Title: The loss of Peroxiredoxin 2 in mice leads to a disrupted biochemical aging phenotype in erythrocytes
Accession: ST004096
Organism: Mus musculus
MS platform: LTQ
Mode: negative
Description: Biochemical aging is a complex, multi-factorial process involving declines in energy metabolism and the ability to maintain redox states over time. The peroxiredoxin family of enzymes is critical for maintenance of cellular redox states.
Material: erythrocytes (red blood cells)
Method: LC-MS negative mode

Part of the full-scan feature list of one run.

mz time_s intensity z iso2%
511.5 265 1.1e3 - -
374.8 265 3.0e3 1 -
387.6 265 1.7e3 - -
328.2 265 1.4e3 - -
504.6 265 1.3e3 - -
406.7 265 1.1e3 - -
475.8 265 1.1e3 - -
427.6 265 1.0e3 - -
408.5 265 1.0e3 - -
603.4 265 9.9e2 - -
628.3 265 1.3e3 1 -
441.3 265 1.3e3 - -
268.2 265 1.1e3 - -
595.6 265 1.1e3 - -
286.3 265 1.1e3 - -
335.7 265 1.0e3 - -
447.8 265 1.0e3 - -
613.5 265 1.0e3 1 -
206.2 266 5.3e3 - -
384.6 266 1.7e3 - -
367.8 266 1.5e3 - -
348.7 266 1.2e3 - -
406.2 266 1.2e3 - -
468.7 266 1.1e3 - -
586.5 266 1.1e3 - -
523.0 266 1.0e3 - -
393.3 266 9.9e2 - -
193.1 266 1.9e3 - -
223.1 266 1.8e3 - -
405.4 266 1.4e3 - -
434.1 266 1.2e3 - -
413.3 266 1.1e3 - -
502.7 267 2.2e3 - -
272.4 267 1.4e3 - -
572.8 267 1.2e3 - -
513.7 267 1.0e3 - -
409.5 267 1.1e3 - -
341.1 267 1.0e3 - -
257.2 268 2.6e3 - -
262.3 268 2.1e3 - -
242.3 268 1.9e3 - -
376.6 268 1.4e3 - -
348.1 268 1.4e3 - -
414.6 268 1.2e3 - -
617.7 268 9.9e2 - -
501.9 268 1.6e3 - -
244.0 268 1.6e3 - -
300.5 268 9.9e2 - -
450.5 268 9.9e2 - -
239.1 269 4.2e3 - -
345.6 269 1.6e3 - -
475.4 269 1.6e3 - -
367.1 269 1.5e3 - -
436.3 269 1.4e3 - -
480.4 269 1.1e3 - -
542.9 269 1.1e3 - -
575.3 269 1.1e3 - -
655.1 269 1.1e3 - -
574.0 269 1.0e3 - -
432.7 269 1.0e3 - -
449.9 269 1.0e3 - -
439.8 269 1.8e3 - -
528.3 269 1.4e3 1 -
491.9 269 1.4e3 - -
495.3 269 1.3e3 - -
471.8 269 1.2e3 - -
374.4 269 1.2e3 - -
667.8 269 9.9e2 - -
326.6 270 1.5e3 - -
600.3 270 1.3e3 - -
340.8 270 1.3e3 - -
433.2 270 1.3e3 - -
458.7 270 1.1e3 - -
606.4 270 1.0e3 - -
418.4 270 5.0e3 - -
285.3 270 1.7e3 - -
451.4 270 1.6e3 - -
363.7 270 1.5e3 - -
455.8 270 1.4e3 - -
615.5 270 1.4e3 - -
415.7 270 1.3e3 - -
443.0 270 1.1e3 - -
490.6 270 1.1e3 - -
356.8 270 8.3e3 1 23
345.1 270 2.0e3 - -
437.0 270 2.0e3 1 -
323.1 270 1.8e3 - -
267.1 270 1.7e3 - -
415.3 270 1.1e3 - -
440.1 271 4.0e3 - -
396.4 271 2.2e3 - -
344.8 271 1.8e3 - -
484.5 271 1.8e3 - -
350.5 271 1.6e3 - -
361.0 271 1.4e3 - -
341.7 271 1.2e3 - -
325.8 271 1.2e3 - -
441.6 271 1.2e3 - -
482.0 271 1.2e3 - -
724.5 271 1.1e3 - -
